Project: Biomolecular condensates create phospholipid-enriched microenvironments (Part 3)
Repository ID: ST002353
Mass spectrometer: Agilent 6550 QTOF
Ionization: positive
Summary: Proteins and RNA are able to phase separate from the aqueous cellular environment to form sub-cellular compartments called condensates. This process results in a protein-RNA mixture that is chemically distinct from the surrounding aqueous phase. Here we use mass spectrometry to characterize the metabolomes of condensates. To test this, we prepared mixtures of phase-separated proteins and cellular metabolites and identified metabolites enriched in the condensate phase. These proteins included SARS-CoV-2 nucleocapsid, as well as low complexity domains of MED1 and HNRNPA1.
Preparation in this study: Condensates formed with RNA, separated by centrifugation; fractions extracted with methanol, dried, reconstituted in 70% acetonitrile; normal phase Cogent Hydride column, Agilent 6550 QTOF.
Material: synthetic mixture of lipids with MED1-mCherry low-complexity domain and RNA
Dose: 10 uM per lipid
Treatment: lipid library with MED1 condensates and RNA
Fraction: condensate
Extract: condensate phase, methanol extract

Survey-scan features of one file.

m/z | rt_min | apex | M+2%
201.142 | 26.02 | 6.7e3 | -
256.154 | 26.02 | 6.1e3 | -
331.100 | 26.04 | 3.7e4 | -
213.149 | 26.04 | 2.5e4 | -
241.217 | 26.04 | 2.4e4 | -
332.059 | 26.04 | 2.4e4 | -
255.159 | 26.04 | 2.3e4 | -
333.055 | 26.04 | 1.8e4 | -
155.107 | 26.04 | 1.8e4 | -
339.229 | 26.04 | 1.6e4 | -
245.190 | 26.04 | 1.4e4 | -
256.192 | 26.04 | 1.4e4 | -
324.217 | 26.04 | 1.2e4 | -
211.205 | 26.04 | 1.1e4 | -
233.155 | 26.04 | 9.9e3 | -
268.163 | 26.04 | 9.1e3 | -
385.264 | 26.04 | 8.7e3 | -
167.072 | 26.04 | 8.2e3 | -
57.070 | 26.04 | 7.7e3 | -
645.126 | 26.05 | 1.6e4 | -
265.215 | 26.05 | 1.4e4 | -
229.088 | 26.05 | 1.3e4 | -
170.129 | 26.05 | 9.3e3 | -
266.257 | 26.05 | 7.8e3 | -
90.092 | 26.05 | 7.4e3 | -
118.081 | 26.07 | 6.7e4 | -
238.138 | 26.07 | 6.3e4 | -
257.170 | 26.07 | 6.1e4 | -
292.109 | 26.07 | 5.8e4 | -
249.216 | 26.07 | 3.7e4 | -
269.169 | 26.07 | 3.6e4 | -
316.078 | 26.07 | 3.0e4 | -
205.081 | 26.07 | 2.4e4 | -
269.241 | 26.07 | 2.1e4 | -
195.132 | 26.07 | 1.9e4 | -
199.164 | 26.07 | 1.8e4 | -
179.065 | 26.07 | 1.8e4 | -
261.236 | 26.07 | 1.7e4 | -
155.101 | 26.07 | 1.6e4 | -
109.096 | 26.07 | 1.5e4 | -
187.067 | 26.07 | 1.5e4 | -
111.075 | 26.07 | 1.2e4 | -
241.139 | 26.07 | 1.1e4 | -
241.173 | 26.07 | 1.0e4 | -
199.091 | 26.07 | 9.7e3 | -
197.114 | 26.07 | 9.6e3 | -
121.045 | 26.07 | 9.4e3 | -
137.091 | 26.07 | 8.7e3 | -
166.088 | 26.07 | 8.2e3 | -
314.192 | 26.07 | 7.4e3 | -
177.089 | 26.09 | 3.2e4 | -
333.167 | 26.09 | 3.0e4 | -
242.176 | 26.09 | 1.5e4 | -
229.174 | 26.09 | 9.6e3 | -
173.118 | 26.09 | 7.2e3 | -
297.280 | 26.09 | 7.0e3 | -
314.198 | 26.09 | 6.3e3 | -
236.174 | 26.10 | 7.0e4 | -
323.134 | 26.10 | 3.5e4 | -
219.104 | 26.10 | 1.8e4 | -
279.269 | 26.10 | 1.7e4 | -
233.191 | 26.10 | 1.5e4 | -
166.095 | 26.10 | 7.6e3 | -
348.186 | 26.10 | 7.6e3 | -
169.122 | 26.10 | 7.1e3 | -
195.096 | 26.12 | 3.3e4 | -
181.044 | 26.12 | 2.2e4 | -
181.117 | 26.12 | 1.4e4 | -
281.169 | 26.12 | 1.4e4 | -
185.148 | 26.12 | 1.3e4 | -
211.126 | 26.12 | 1.2e4 | -
133.045 | 26.12 | 1.1e4 | -
109.059 | 26.12 | 1.0e4 | -
269.202 | 26.12 | 1.0e4 | -
253.241 | 26.12 | 9.7e3 | -
102.086 | 26.12 | 9.3e3 | -
170.084 | 26.12 | 9.3e3 | -
250.182 | 26.12 | 8.6e3 | -
113.055 | 26.12 | 7.3e3 | -
280.252 | 26.12 | 6.5e3 | -
269.133 | 26.14 | 4.7e4 | -
163.034 | 26.14 | 3.4e4 | -
291.260 | 26.14 | 2.3e4 | -
191.100 | 26.14 | 2.0e4 | -
214.085 | 26.14 | 1.9e4 | -
189.083 | 26.14 | 1.7e4 | -
201.082 | 26.14 | 1.3e4 | -
232.150 | 26.14 | 1.1e4 | -
211.164 | 26.14 | 1.1e4 | -
173.083 | 26.14 | 1.1e4 | -
281.243 | 26.14 | 1.0e4 | -
247.089 | 26.14 | 1.0e4 | -
313.141 | 26.14 | 9.7e3 | -
190.102 | 26.14 | 8.8e3 | -
268.122 | 26.14 | 7.7e3 | -
195.103 | 26.15 | 3.3e4 | -
273.221 | 26.15 | 1.7e4 | -
247.206 | 26.15 | 1.4e4 | -
258.177 | 26.15 | 1.4e4 | -
217.122 | 26.15 | 1.3e4 | -
